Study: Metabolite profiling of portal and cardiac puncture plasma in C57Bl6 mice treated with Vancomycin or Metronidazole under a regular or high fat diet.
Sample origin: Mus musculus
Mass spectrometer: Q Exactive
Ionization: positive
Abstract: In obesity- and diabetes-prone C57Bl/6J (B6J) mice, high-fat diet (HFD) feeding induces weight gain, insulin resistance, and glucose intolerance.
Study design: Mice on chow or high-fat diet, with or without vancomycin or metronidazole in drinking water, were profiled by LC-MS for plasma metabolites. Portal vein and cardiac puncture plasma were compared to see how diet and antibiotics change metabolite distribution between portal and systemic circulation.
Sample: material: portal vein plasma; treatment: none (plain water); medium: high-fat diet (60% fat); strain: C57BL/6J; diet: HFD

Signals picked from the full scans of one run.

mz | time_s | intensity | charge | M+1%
114.091 | 205 | 3.8e5 | - | -
674.128 | 206 | 2.1e5 | 1 | 45
165.111 | 206 | 4.7e5 | 1 | 10
667.135 | 207 | 1.8e6 | - | -
697.205 | 207 | 4.0e5 | 1 | 44
74.060 | 207 | 2.4e5 | - | -
669.130 | 208 | 4.6e5 | - | -
666.126 | 208 | 4.4e5 | - | -
74.096 | 208 | 7.3e5 | - | -
702.103 | 208 | 2.5e5 | 1 | 36
706.134 | 209 | 1.6e5 | - | -
701.094 | 210 | 1.7e5 | - | -
703.134 | 210 | 5.8e5 | 1 | 41
686.108 | 210 | 1.7e5 | 1 | 42
650.131 | 210 | 3.9e5 | - | -
208.063 | 212 | 3.4e5 | - | -
114.054 | 212 | 2.4e5 | - | -
299.977 | 213 | 1.9e5 | 1 | 17
131.056 | 213 | 2.1e5 | - | -
214.084 | 213 | 2.1e5 | - | -
157.071 | 213 | 1.8e5 | - | -
79.021 | 214 | 5.5e5 | - | -
132.065 | 214 | 2.0e5 | - | -
211.188 | 214 | 9.3e5 | - | -
131.056 | 215 | 2.3e5 | - | -
121.067 | 215 | 1.9e5 | - | -
281.194 | 215 | 2.3e5 | - | -
156.039 | 216 | 2.0e5 | - | -
181.032 | 216 | 4.7e5 | - | -
188.065 | 217 | 6.3e5 | 1 | 7
231.071 | 217 | 1.1e6 | - | -
74.096 | 218 | 7.8e5 | - | -
116.045 | 218 | 2.3e6 | 1 | 3
100.075 | 219 | 5.1e5 | - | -
211.070 | 219 | 2.2e5 | - | -
123.049 | 219 | 1.6e5 | - | -
115.050 | 220 | 4.9e5 | 1 | 5
251.076 | 220 | 3.7e5 | - | -
240.034 | 220 | 2.1e5 | - | -
199.045 | 220 | 1.9e5 | - | -
130.049 | 220 | 8.1e5 | - | -
176.037 | 220 | 1.8e5 | - | -
74.096 | 220 | 8.2e5 | - | -
74.096 | 221 | 7.5e5 | - | -
115.050 | 222 | 5.7e5 | - | -
216.122 | 222 | 2.9e5 | - | -
744.153 | 222 | 2.8e5 | - | -
306.134 | 223 | 1.7e5 | - | -
130.049 | 223 | 1.2e6 | - | -
726.141 | 223 | 5.0e5 | 1 | 42
137.045 | 223 | 3.3e5 | - | -
226.142 | 223 | 2.1e5 | 1 | 14
529.356 | 223 | 1.8e5 | 1 | 29
218.137 | 223 | 1.7e5 | - | -
147.075 | 223 | 2.2e6 | - | -
247.091 | 223 | 9.3e5 | - | -
124.052 | 223 | 3.4e5 | 1 | 7
158.080 | 223 | 3.1e5 | - | -
742.136 | 224 | 3.0e5 | - | -
144.981 | 225 | 1.7e5 | - | -
129.065 | 225 | 2.1e6 | - | -
185.127 | 225 | 6.6e5 | - | -
123.059 | 225 | 3.4e5 | - | -
275.104 | 225 | 1.9e5 | - | -
393.163 | 225 | 1.7e5 | - | -
314.085 | 225 | 2.0e5 | - | -
210.113 | 225 | 1.7e5 | - | -
135.101 | 226 | 2.8e5 | - | -
123.050 | 226 | 2.8e5 | - | -
79.021 | 226 | 5.5e5 | - | -
214.084 | 226 | 1.8e5 | - | -
123.051 | 227 | 2.5e5 | - | -
130.049 | 227 | 1.3e6 | - | -
162.075 | 227 | 3.0e5 | - | -
330.134 | 227 | 1.7e5 | - | -
199.107 | 227 | 2.1e5 | - | -
682.157 | 227 | 1.8e5 | 1 | 40
209.137 | 228 | 8.3e5 | - | -
175.086 | 229 | 1.7e6 | - | -
132.065 | 229 | 2.4e5 | - | -
168.122 | 231 | 6.8e5 | - | -
250.986 | 231 | 3.2e5 | - | -
248.111 | 231 | 3.6e5 | 1 | 12
302.121 | 232 | 7.6e5 | - | -
369.349 | 232 | 5.2e5 | 1 | 35
152.099 | 232 | 2.1e5 | - | -
133.085 | 234 | 2.5e5 | 1 | 10
89.059 | 234 | 2.2e5 | - | -
176.089 | 234 | 3.8e5 | - | -
86.059 | 235 | 2.4e5 | - | -
731.174 | 235 | 1.7e5 | - | -
212.091 | 235 | 3.1e5 | - | -
162.054 | 235 | 2.6e5 | - | -
230.101 | 236 | 7.2e5 | 1 | 10
158.059 | 236 | 1.6e5 | - | -
188.073 | 236 | 7.4e5 | - | -
498.285 | 238 | 5.8e5 | 1 | 30
480.275 | 238 | 5.7e5 | 1 | 32
121.039 | 240 | 3.8e5 | - | -
139.049 | 241 | 9.2e5 | - | -
179.039 | 242 | 3.9e5 | - | -
284.204 | 242 | 2.5e5 | 1 | 15
755.553 | 242 | 2.4e5 | 1 | 50
267.178 | 242 | 5.8e5 | - | -
251.089 | 242 | 2.1e5 | - | -
664.191 | 243 | 1.7e5 | - | -
90.054 | 243 | 1.9e6 | - | -
251.095 | 243 | 1.5e6 | - | -
717.194 | 243 | 2.0e5 | - | -
107.052 | 244 | 2.4e5 | - | -
74.096 | 244 | 1.2e6 | - | -
136.061 | 244 | 4.1e5 | - | -
202.106 | 244 | 3.9e5 | - | -
147.050 | 245 | 1.9e5 | - | -
505.863 | 245 | 3.5e5 | - | -
115.045 | 245 | 2.3e5 | - | -
389.053 | 245 | 1.7e5 | - | -
503.865 | 246 | 3.4e5 | - | -
187.095 | 246 | 2.0e5 | - | -
130.049 | 246 | 1.1e6 | - | -
190.106 | 246 | 4.3e5 | - | -
146.055 | 246 | 3.0e5 | - | -
178.052 | 246 | 2.5e5 | - | -
138.090 | 246 | 2.0e5 | - | -
283.173 | 246 | 2.9e5 | 1 | 16
104.045 | 246 | 2.4e5 | - | -
223.116 | 246 | 1.7e5 | - | -
618.150 | 246 | 1.7e5 | 1 | 57
194.047 | 247 | 1.2e6 | 1 | 8
183.075 | 247 | 3.8e5 | - | -
652.148 | 247 | 2.9e5 | - | -
118.085 | 247 | 2.1e5 | - | -
685.168 | 247 | 1.8e5 | - | -
225.158 | 247 | 1.8e5 | - | -
707.069 | 247 | 1.8e5 | - | -
669.174 | 247 | 1.4e6 | 1 | 37
617.174 | 247 | 6.1e5 | 1 | 26
214.179 | 247 | 5.3e5 | 1 | 16
697.205 | 247 | 4.9e5 | 1 | 43
745.189 | 247 | 2.0e5 | - | -
74.096 | 247 | 1.3e6 | - | -
654.125 | 247 | 2.0e5 | - | -
178.118 | 247 | 1.6e6 | 1 | 9
632.165 | 247 | 2.2e5 | - | -
134.057 | 248 | 1.1e6 | - | -
717.158 | 248 | 9.6e5 | 1 | 40
116.046 | 248 | 5.5e5 | - | -
700.131 | 248 | 3.5e5 | 1 | 41
342.246 | 248 | 2.8e5 | 1 | 15
128.045 | 248 | 2.2e5 | - | -
682.120 | 248 | 2.0e5 | 1 | 42
265.112 | 248 | 1.3e6 | - | -
667.135 | 248 | 5.5e5 | 1 | 53
147.075 | 248 | 3.8e5 | - | -
232.189 | 248 | 3.3e5 | - | -
498.761 | 248 | 2.9e5 | - | -
203.076 | 248 | 2.5e5 | - | -
748.222 | 248 | 6.6e5 | 1 | 46
664.156 | 248 | 6.5e5 | 1 | 44
231.071 | 248 | 1.8e5 | - | -
157.071 | 248 | 1.6e5 | - | -
616.171 | 249 | 1.4e6 | - | -
715.117 | 249 | 2.6e5 | - | -
344.225 | 249 | 2.4e5 | - | -
716.125 | 249 | 1.9e5 | - | -
94.065 | 249 | 1.9e5 | - | -
131.533 | 249 | 2.4e5 | - | -
111.020 | 249 | 1.9e5 | - | -
483.791 | 249 | 3.7e5 | - | -
481.793 | 249 | 4.1e5 | - | -
73.039 | 250 | 5.6e5 | - | -
360.066 | 250 | 2.6e5 | - | -
672.175 | 250 | 1.9e5 | - | -
510.202 | 250 | 1.7e5 | - | -
155.042 | 250 | 2.1e6 | 1 | 5
478.791 | 250 | 1.4e6 | - | -
484.785 | 250 | 1.1e6 | 1 | 11
369.349 | 250 | 3.8e5 | - | -
470.348 | 250 | 1.9e5 | 1 | 16
400.287 | 250 | 1.6e5 | - | -
130.049 | 251 | 7.8e5 | - | -
496.763 | 251 | 3.1e5 | - | -
115.053 | 251 | 4.8e5 | - | -
115.055 | 251 | 2.1e5 | - | -
115.046 | 251 | 4.4e5 | - | -
159.028 | 252 | 2.1e6 | - | -
117.054 | 252 | 3.4e5 | - | -
162.054 | 252 | 3.2e5 | - | -
115.046 | 252 | 4.7e5 | - | -
98.023 | 252 | 2.1e5 | - | -
476.838 | 253 | 8.6e5 | - | -
478.835 | 253 | 8.5e5 | - | -
505.863 | 253 | 4.4e5 | - | -
72.044 | 253 | 3.1e5 | - | -
474.840 | 253 | 2.8e5 | - | -
228.194 | 253 | 2.1e5 | - | -
147.050 | 253 | 2.0e5 | - | -
100.111 | 253 | 1.8e5 | - | -
267.057 | 253 | 2.5e6 | 1 | 9
287.108 | 253 | 2.2e6 | - | -
